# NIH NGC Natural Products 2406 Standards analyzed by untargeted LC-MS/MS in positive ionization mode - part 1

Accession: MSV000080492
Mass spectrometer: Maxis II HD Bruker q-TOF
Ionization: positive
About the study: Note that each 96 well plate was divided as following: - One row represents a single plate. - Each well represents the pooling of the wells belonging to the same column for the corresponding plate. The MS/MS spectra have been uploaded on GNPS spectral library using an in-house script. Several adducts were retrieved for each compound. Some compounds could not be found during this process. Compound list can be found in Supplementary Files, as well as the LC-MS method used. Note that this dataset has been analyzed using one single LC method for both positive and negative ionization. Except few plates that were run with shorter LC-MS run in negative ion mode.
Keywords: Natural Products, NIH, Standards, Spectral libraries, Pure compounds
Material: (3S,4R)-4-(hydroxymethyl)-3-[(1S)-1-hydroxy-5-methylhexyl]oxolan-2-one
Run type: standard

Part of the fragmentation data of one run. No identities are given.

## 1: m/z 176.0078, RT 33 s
(76.997 11), (77.998 20), (78.037 11),
(86.004 75), (86.993 30), (94.971 6),
(95.007 100), (96.004 21), (104.014 33),
(116.006 11), (146.005 25)

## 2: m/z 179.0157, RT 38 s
(88.991 20), (99.993 11), (101.001 100),
(119.015 24), (157.008 14), (159.007 35)

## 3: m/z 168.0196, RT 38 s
(78.009 11), (79.004 13), (79.019 10),
(90.994 11), (92.989 12), (100.000 94),
(101.996 100), (103.975 9), (104.968 18),
(108.017 41), (109.003 23), (111.002 31),
(117.018 9), (119.004 10), (120.977 15),
(130.011 10), (138.016 11), (138.988 14),
(139.013 10), (140.995 9), (151.063 11),
(154.002 13)

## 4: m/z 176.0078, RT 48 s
(77.989 11), (86.004 21), (94.915 6),
(95.008 91), (104.012 100), (106.999 7),
(109.985 15), (116.004 26), (125.009 28)

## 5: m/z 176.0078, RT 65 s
(86.004 27), (86.063 5), (88.000 12),
(95.010 100), (96.009 9), (104.014 37),
(108.993 11), (116.007 29), (146.006 11)

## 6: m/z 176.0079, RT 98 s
(77.001 9), (86.003 53), (87.998 19),
(94.952 5), (94.989 11), (95.009 100),
(104.012 89), (116.005 65), (124.009 11),
(136.997 5), (146.009 39), (156.984 7)

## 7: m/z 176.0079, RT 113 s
(85.984 13), (86.004 58), (86.994 29),
(95.009 97), (95.999 28), (97.991 9),
(103.999 18), (104.015 100), (107.000 8),
(108.000 10), (109.985 12), (116.005 35),
(116.993 9), (145.888 10), (146.012 17),
(146.102 8), (171.000 7)

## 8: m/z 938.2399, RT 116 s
(85.027 21), (97.028 7), (111.043 14),
(129.053 15), (145.051 10), (203.023 8),
(219.020 7), (237.029 16), (255.034 6),
(303.048 100), (304.049 14), (305.056 9),
(329.061 6), (331.097 7), (365.078 6),
(465.110 9), (479.113 7), (509.116 42),
(510.117 13), (639.216 23), (655.180 22),
(938.235 7)

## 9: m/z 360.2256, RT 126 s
(79.007 4), (97.068 10), (115.054 4),
(126.058 4), (130.064 25), (132.079 17),
(142.104 4), (144.079 7), (146.061 22),
(157.074 4), (159.085 4), (160.095 4),
(167.059 6), (169.077 4), (170.058 7),
(182.096 4), (185.070 12), (188.073 35),
(196.114 9), (205.093 7), (227.124 4),
(360.227 100)

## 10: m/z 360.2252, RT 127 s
(97.066 9), (115.050 4), (117.059 4),
(119.069 3), (130.062 14), (132.080 16),
(142.067 10), (144.079 13), (146.062 26),
(159.002 5), (159.043 3), (159.092 36),
(167.061 6), (170.058 15), (170.998 3),
(185.071 12), (187.065 4), (188.070 20),
(211.128 5), (231.082 5), (282.122 5),
(360.229 100)

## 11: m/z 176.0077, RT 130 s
(77.988 9), (86.004 99), (86.040 10),
(86.999 9), (87.997 16), (95.008 80),
(96.005 19), (97.010 20), (102.866 7),
(103.931 7), (104.014 77), (104.134 8),
(107.002 7), (107.113 12), (116.006 100),
(117.908 4), (117.985 7), (125.010 27),
(138.970 5)

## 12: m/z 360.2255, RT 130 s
(118.064 4), (130.065 14), (131.071 3),
(132.081 9), (142.064 3), (144.080 8),
(146.061 24), (156.082 2), (157.081 2),
(159.093 20), (160.076 4), (160.100 2),
(167.060 4), (170.065 4), (185.072 20),
(186.075 4), (188.070 27), (231.074 7),
(255.149 7), (273.163 5), (301.161 2),
(360.228 100)

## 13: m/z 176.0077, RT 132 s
(77.986 9), (86.005 33), (86.995 13),
(95.009 100), (95.044 8), (95.997 17),
(102.954 11), (104.015 87), (116.006 39),
(118.000 12), (125.011 48), (146.007 15)

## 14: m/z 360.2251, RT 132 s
(118.065 3), (130.065 16), (132.081 6),
(142.066 3), (143.072 3), (144.079 9),
(146.059 9), (157.076 2), (158.083 2),
(159.092 14), (168.059 1), (170.063 2),
(171.092 2), (185.074 11), (188.072 23),
(189.072 2), (200.072 2), (205.100 2),
(229.169 2), (273.157 2), (314.221 1),
(360.228 100)

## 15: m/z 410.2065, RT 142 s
(103.054 20), (122.055 4), (130.065 24),
(131.049 30), (132.045 27), (146.063 11),
(157.077 38), (158.060 30), (169.076 15),
(171.082 8), (173.070 15), (175.085 18),
(234.090 7), (260.105 5), (263.106 5),
(279.151 6), (305.127 7), (323.146 5),
(351.134 46), (352.008 4), (354.101 5),
(410.207 100)

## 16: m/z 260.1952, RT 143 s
(76.006 1), (76.050 5), (79.055 1),
(80.016 2), (97.098 2), (111.082 3),
(121.099 1), (128.105 1), (136.131 1),
(140.011 1), (151.127 2), (154.164 2),
(155.057 1), (164.148 1), (182.155 18),
(197.161 2), (198.192 1), (200.167 2),
(201.171 1), (203.058 2), (218.175 15),
(260.197 100)

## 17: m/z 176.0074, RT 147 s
(77.003 14), (77.987 11), (86.003 28),
(86.998 11), (87.927 5), (95.009 100),
(97.002 13), (97.976 8), (104.015 34),
(107.991 10), (109.995 9), (110.085 12),
(116.006 41), (116.992 16), (146.006 7),
(146.993 10)

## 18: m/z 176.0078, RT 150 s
(76.997 6), (86.004 32), (86.995 7),
(88.070 3), (95.009 100), (96.009 6),
(97.990 5), (104.014 49), (105.011 13),
(107.989 7), (109.005 9), (116.005 61),
(116.996 5), (118.949 5), (118.990 5),
(125.012 30), (126.011 14), (146.005 6)

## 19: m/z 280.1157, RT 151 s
(79.053 3), (91.054 21), (92.053 6),
(103.055 22), (106.065 19), (110.106 5),
(118.052 5), (121.066 100), (122.068 7),
(131.049 23), (132.043 5), (132.988 2),
(137.096 3), (179.082 5), (183.122 4),
(211.056 6), (220.151 5), (265.106 3)

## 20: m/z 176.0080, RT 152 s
(76.104 12), (85.992 22), (86.002 26),
(95.009 100), (97.993 7), (104.015 44),
(106.993 6), (108.011 7), (108.991 6),
(116.008 47), (116.116 10), (117.005 3),
(118.001 9), (125.012 26), (126.006 10),
(137.003 11), (146.005 15), (152.994 7)

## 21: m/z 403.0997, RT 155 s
(79.022 5), (149.042 4), (150.028 5),
(155.058 4), (169.073 7), (178.055 5),
(185.071 8), (211.088 4), (212.044 4),
(213.077 5), (227.062 4), (239.035 5),
(255.083 5), (258.055 4), (258.086 6),
(268.039 20), (283.062 5), (286.703 4),
(296.033 6), (311.056 100), (312.021 6),
(312.062 26)

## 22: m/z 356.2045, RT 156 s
(81.071 5), (82.064 16), (88.042 6),
(94.066 4), (98.097 6), (99.056 5),
(105.067 5), (125.097 6), (128.070 100),
(129.076 4), (135.049 5), (145.099 4),
(146.063 5), (173.059 4), (179.023 4),
(244.119 7), (256.128 4), (276.130 6),
(279.116 6), (310.199 5), (312.217 5),
(356.205 20)

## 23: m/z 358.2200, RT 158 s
(88.039 10), (95.083 6), (98.096 16),
(99.041 4), (100.041 6), (102.091 7),
(117.055 8), (127.053 4), (128.075 12),
(138.104 7), (139.088 5), (144.101 10),
(154.089 8), (198.106 5), (200.128 8),
(206.027 10), (214.145 36), (218.020 6),
(225.080 6), (240.081 6), (244.082 5),
(312.216 100)

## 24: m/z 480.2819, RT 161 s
(95.085 3), (155.001 9), (171.077 3),
(173.010 18), (191.022 27), (195.139 3),
(196.143 3), (209.033 9), (231.055 3),
(245.070 3), (250.136 6), (251.165 6),
(259.137 31), (260.142 3), (268.144 52),
(269.105 8), (269.142 2), (287.112 7),
(305.128 4), (365.208 100), (365.709 37),
(366.212 11)

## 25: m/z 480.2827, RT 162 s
(155.005 10), (173.011 24), (178.035 13),
(179.020 12), (184.074 8), (191.024 32),
(209.032 32), (211.094 10), (239.088 7),
(251.159 100), (252.168 30), (259.137 67),
(260.146 12), (266.145 7), (268.142 44),
(271.048 11), (273.064 7), (305.119 14),
(315.078 8), (364.716 9), (365.210 82),
(365.710 11)

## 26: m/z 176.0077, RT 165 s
(76.997 39), (86.004 38), (86.992 7),
(95.008 100), (95.998 16), (97.996 10),
(102.953 8), (103.962 4), (104.013 69),
(107.000 6), (116.005 68), (117.003 19),
(125.037 9), (126.011 19), (137.003 6),
(146.007 33)

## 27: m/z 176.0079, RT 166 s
(76.989 3), (86.003 33), (86.089 5),
(86.993 12), (88.997 4), (94.977 3),
(95.008 100), (104.015 45), (105.013 7),
(116.006 22), (118.032 4), (118.992 3),
(125.011 16), (146.010 4), (147.007 7),
(154.974 6), (155.012 3), (156.987 4)

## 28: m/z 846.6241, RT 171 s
(85.027 5), (320.330 5), (338.341 20),
(339.345 4), (356.352 25), (357.352 6),
(374.363 31), (375.369 8), (398.360 2),
(500.401 2), (518.407 3), (536.415 100),
(537.420 22), (538.424 2)

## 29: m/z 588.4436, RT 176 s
(95.086 7), (97.028 6), (109.076 7),
(109.104 10), (145.046 8), (289.169 5),
(292.300 6), (310.309 45), (311.301 6),
(328.320 21), (350.343 19), (375.337 16),
(376.348 8), (393.349 58), (394.350 26),
(395.356 6), (408.381 12), (425.377 11),
(426.394 100), (427.407 15), (555.404 29),
(556.410 38)

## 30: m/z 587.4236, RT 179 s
(85.026 15), (99.045 6), (109.078 23),
(112.106 6), (165.100 6), (310.317 9),
(331.252 6), (360.051 5), (375.300 13),
(375.336 48), (383.251 6), (393.347 100),
(394.357 19), (407.351 5), (410.248 5),
(425.372 32), (426.386 18), (454.273 8),
(465.375 11), (555.403 100), (556.404 32),
(587.431 48)

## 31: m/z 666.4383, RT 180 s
(88.038 8), (95.086 4), (102.055 12),
(114.053 5), (128.071 8), (148.060 19),
(174.079 13), (338.354 4), (348.321 4),
(390.338 19), (408.343 7), (422.360 5),
(426.359 4), (450.350 5), (468.370 31),
(469.371 5), (486.382 38), (487.376 5),
(504.389 100), (505.395 31), (506.401 3),
(666.446 67)

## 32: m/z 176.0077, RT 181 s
(76.998 31), (77.985 8), (86.005 41),
(94.972 5), (95.010 77), (96.010 14),
(97.009 19), (99.006 7), (100.981 9),
(102.954 4), (104.014 46), (106.999 6),
(116.006 100), (117.998 7), (118.991 7),
(120.943 6), (120.962 5), (125.009 34)

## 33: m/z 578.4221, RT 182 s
(83.087 11), (95.088 7), (97.029 8),
(123.115 7), (135.091 7), (149.054 13),
(194.160 10), (210.093 7), (275.920 9),
(320.333 24), (338.342 46), (339.346 31),
(355.124 10), (356.355 100), (357.354 27),
(367.058 7), (399.346 9), (416.375 40),
(418.329 8), (518.407 22), (519.409 9),
(549.219 9)

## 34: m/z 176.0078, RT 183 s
(77.001 12), (79.022 7), (85.971 4),
(86.004 40), (86.990 13), (88.996 2),
(95.009 100), (95.999 4), (97.907 4),
(104.016 24), (107.001 7), (109.989 5),
(116.006 20), (117.003 3), (117.143 2),
(118.152 4), (125.008 3), (126.010 4),
(137.002 3), (146.010 8), (146.996 3),
(148.088 4)

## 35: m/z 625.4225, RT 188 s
(81.072 8), (83.085 8), (95.084 8),
(97.101 5), (109.100 14), (116.033 6),
(123.115 5), (303.308 14), (320.335 8),
(321.317 5), (338.343 82), (339.346 15),
(366.337 14), (384.311 5), (392.318 11),
(410.327 100), (411.333 23), (428.336 42),
(429.336 7), (430.343 5), (446.350 33),
(447.353 11)

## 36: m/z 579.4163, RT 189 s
(149.133 22), (196.153 11), (205.197 11),
(282.268 14), (303.305 12), (309.262 12),
(312.342 13), (320.333 22), (321.344 19),
(338.343 78), (339.345 19), (356.350 55),
(364.319 13), (374.362 12), (381.331 13),
(382.333 69), (399.356 48), (417.323 13),
(417.369 100), (417.428 11), (418.365 24),
(512.342 13)

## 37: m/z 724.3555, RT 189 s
(148.025 5), (367.251 20), (368.257 5),
(385.265 14), (394.298 4), (395.287 18),
(396.288 4), (410.296 8), (412.313 8),
(413.289 6), (422.295 19), (423.295 8),
(440.305 20), (458.315 9), (574.370 7),
(602.360 10), (603.366 6), (628.341 10),
(646.291 6), (646.352 100), (647.357 26),
(664.367 11)

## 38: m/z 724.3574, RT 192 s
(355.244 6), (366.271 7), (367.258 26),
(385.262 24), (395.283 9), (396.292 11),
(403.275 7), (410.281 9), (411.299 12),
(422.297 28), (440.309 25), (441.319 7),
(441.741 10), (458.320 11), (527.367 6),
(574.352 10), (602.372 14), (628.342 17),
(646.284 8), (646.352 100), (647.372 21),
(664.365 11)

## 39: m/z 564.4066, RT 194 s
(81.071 11), (83.084 8), (95.085 30),
(109.102 15), (111.119 6), (125.097 6),
(137.133 7), (149.137 8), (151.147 11),
(177.166 8), (338.343 100), (339.351 31),
(348.324 15), (356.357 16), (366.337 77),
(366.672 5), (367.333 29), (381.120 6),
(384.348 69), (385.355 22), (402.359 48),
(403.364 18)

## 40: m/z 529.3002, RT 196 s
(98.986 3), (125.000 17), (173.106 3),
(186.109 2), (214.149 3), (232.159 3),
(241.173 2), (314.245 5), (339.284 55),
(340.254 6), (340.285 15), (341.269 8),
(356.150 3), (357.293 52), (358.289 24),
(359.290 4), (375.306 22), (419.247 12),
(437.245 5), (437.266 5), (511.300 100),
(512.291 20)

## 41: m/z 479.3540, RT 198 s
(79.055 18), (81.071 25), (95.086 100),
(96.085 11), (97.100 30), (109.101 52),
(110.106 13), (123.099 10), (123.115 11),
(131.051 10), (137.132 48), (151.150 17),
(153.171 12), (154.134 11), (231.215 23),
(263.279 47), (264.280 24), (281.288 25),
(282.295 27), (299.296 11), (353.291 10),
(396.315 10)

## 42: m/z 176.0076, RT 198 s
(77.984 11), (86.003 11), (86.993 20),
(95.010 100), (96.014 10), (97.006 6),
(104.016 15), (116.007 27), (118.001 11),
(125.011 6), (146.007 25)

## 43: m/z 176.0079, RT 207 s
(86.002 27), (95.010 100), (96.003 10),
(100.981 10), (104.012 76), (116.007 27),
(125.010 19), (146.009 22), (171.003 10)

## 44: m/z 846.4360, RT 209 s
(107.086 23), (111.043 7), (119.086 95),
(120.082 8), (127.041 6), (135.081 48),
(136.087 7), (265.142 8), (267.129 14),
(281.127 9), (283.158 18), (291.124 19),
(292.296 6), (309.138 77), (313.061 8),
(327.154 100), (345.156 9), (396.294 9),
(415.216 99), (416.215 13), (575.357 10),
(579.316 34)

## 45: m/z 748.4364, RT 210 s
(102.062 14), (109.103 10), (119.088 46),
(135.083 12), (136.082 23), (168.953 18),
(193.119 10), (205.991 12), (232.115 29),
(280.107 12), (334.236 90), (335.233 28),
(361.077 11), (404.314 10), (415.182 10),
(416.216 26), (433.255 10), (437.197 100),
(461.329 20), (540.145 15), (606.421 10),
(634.922 12)

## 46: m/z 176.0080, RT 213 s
(86.003 43), (86.919 14), (95.008 100),
(100.985 16), (104.014 83), (106.999 45),
(107.991 30), (109.990 12), (116.002 9),
(125.008 25), (129.149 6)

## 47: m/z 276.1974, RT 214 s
(79.020 100), (79.055 3), (80.026 5),
(84.079 4), (92.060 6), (93.071 7),
(96.005 7), (100.076 4), (107.086 7),
(110.932 3), (128.108 4), (137.136 7),
(139.150 4), (163.145 6), (167.088 6),
(198.185 44), (200.991 5)

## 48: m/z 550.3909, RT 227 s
(81.070 24), (83.084 5), (85.028 18),
(93.070 8), (95.087 20), (97.064 7),
(97.095 6), (109.101 23), (121.101 7),
(123.121 5), (135.118 13), (137.130 7),
(145.102 8), (147.114 6), (149.136 5),
(299.270 6), (317.287 35), (318.288 6),
(335.297 95), (336.301 25), (353.309 100),
(354.309 11)

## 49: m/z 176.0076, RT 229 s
(77.000 8), (86.004 12), (86.992 16),
(95.011 100), (96.008 9), (104.017 12),
(113.025 12), (116.005 12), (118.003 9),
(125.010 8)

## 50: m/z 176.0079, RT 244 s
(86.004 23), (86.993 28), (95.011 100),
(104.012 13), (105.014 30), (107.987 20),
(108.008 16), (116.005 37), (137.003 21)

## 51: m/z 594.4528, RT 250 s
(81.070 8), (83.085 6), (85.027 6),
(95.085 10), (97.100 4), (109.101 13),
(110.107 3), (111.115 4), (123.118 8),
(125.132 3), (135.117 3), (137.133 8),
(149.131 5), (151.148 4), (163.145 3),
(221.219 3), (303.304 18), (321.317 20),
(322.317 8), (339.326 100), (340.329 16),
(357.339 9)

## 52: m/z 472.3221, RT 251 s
(84.066 23), (87.047 34), (89.060 26),
(105.038 36), (107.087 26), (108.054 27),
(121.083 33), (133.098 43), (135.083 100),
(138.053 24), (149.099 64), (177.091 23),
(179.106 20), (189.130 36), (197.111 26),
(205.127 19), (223.127 29), (247.206 22),
(279.086 22), (284.225 19), (330.160 47),
(423.274 17)

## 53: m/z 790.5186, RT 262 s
(86.096 9), (104.107 26), (125.000 11),
(184.073 100), (185.076 5), (258.111 3),
(772.520 4), (773.516 2), (790.528 89)

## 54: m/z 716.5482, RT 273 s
(85.102 15), (87.077 7), (97.101 7),
(133.088 4), (135.002 7), (147.103 6),
(148.981 6), (157.084 5), (167.108 4),
(177.105 13), (200.210 4), (249.149 4),
(279.231 4), (287.115 5), (337.236 6),
(345.756 4), (371.226 5), (407.263 4),
(415.250 5), (430.241 4), (700.400 4),
(716.553 100)

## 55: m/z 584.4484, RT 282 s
(79.055 9), (81.071 10), (93.070 9),
(95.086 15), (107.086 24), (109.101 5),
(121.102 33), (131.085 7), (133.102 5),
(135.079 7), (135.119 10), (145.101 6),
(149.098 23), (163.113 9), (167.109 18),
(181.125 20), (219.210 7), (243.213 8),
(253.181 4), (261.224 14), (279.235 100),
(280.235 10)

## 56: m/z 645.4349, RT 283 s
(79.023 6), (79.055 6), (81.071 18),
(93.068 7), (95.086 8), (107.086 36),
(113.062 9), (119.087 10), (121.101 18),
(135.122 11), (147.121 5), (149.094 18),
(151.151 11), (163.112 7), (167.106 13),
(181.124 9), (193.002 8), (219.222 10),
(261.220 16), (279.233 100), (280.236 6),
(566.288 6)

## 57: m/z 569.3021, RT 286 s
(105.071 9), (109.072 11), (118.912 14),
(121.066 9), (121.103 12), (149.098 34),
(189.115 12), (196.182 11), (267.040 32),
(268.048 10), (271.114 14), (272.118 16),
(286.121 11), (323.104 63), (379.116 12),
(379.166 41), (380.169 14), (435.232 66),
(436.216 12), (491.296 100), (492.295 10),
(508.956 11)

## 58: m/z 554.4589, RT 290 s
(85.099 23), (89.060 39), (99.090 8),
(109.109 7), (133.086 24), (141.164 16),
(142.170 6), (147.102 7), (165.159 5),
(177.119 6), (185.192 21), (221.136 12),
(227.222 5), (229.218 18), (239.147 15),
(273.246 21), (293.195 11), (303.305 7),
(372.115 8), (379.307 37), (380.312 8),
(554.466 100)

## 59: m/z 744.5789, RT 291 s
(83.084 31), (85.101 35), (86.105 20),
(87.079 29), (89.059 75), (99.117 19),
(117.089 23), (131.074 22), (133.087 75),
(135.101 21), (146.061 16), (155.181 17),
(177.113 50), (199.204 36), (205.141 16),
(243.234 100), (287.259 32), (309.195 17),
(415.262 18), (528.495 16), (569.438 30),
(570.421 14)

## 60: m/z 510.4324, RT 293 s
(81.071 9), (85.101 10), (89.060 58),
(107.070 15), (133.087 12), (135.085 15),
(141.161 21), (145.123 8), (153.961 7),
(175.092 7), (177.115 32), (185.189 12),
(195.122 32), (215.117 11), (229.219 24),
(273.242 21), (335.276 51), (389.323 10),
(407.342 35), (436.437 8), (450.408 8),
(510.439 100)

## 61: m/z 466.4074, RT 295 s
(85.104 12), (87.044 10), (87.078 9),
(89.058 32), (133.087 17), (141.165 49),
(146.969 10), (151.097 60), (161.116 12),
(166.979 13), (175.135 14), (185.192 100),
(190.153 10), (229.217 16), (273.241 95),
(290.247 11), (291.197 12), (291.257 82),
(292.257 21), (345.306 30), (363.310 37),
(466.410 54)

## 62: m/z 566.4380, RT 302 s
(79.055 12), (81.070 14), (93.071 33),
(95.086 23), (107.085 39), (109.103 13),
(119.085 13), (121.102 19), (123.118 7),
(131.086 14), (133.104 7), (135.082 18),
(145.104 11), (149.097 29), (153.093 20),
(163.113 8), (167.111 9), (219.212 20),
(243.212 23), (261.224 31), (279.235 100),
(280.239 13)

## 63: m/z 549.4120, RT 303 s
(81.072 13), (91.055 12), (93.071 35),
(95.085 27), (105.074 23), (107.084 35),
(121.101 17), (123.119 26), (131.087 13),
(135.121 16), (147.120 9), (149.100 24),
(149.133 16), (163.109 19), (168.111 11),
(181.122 13), (195.144 11), (219.215 12),
(243.213 45), (261.223 29), (279.236 100),
(280.237 10)
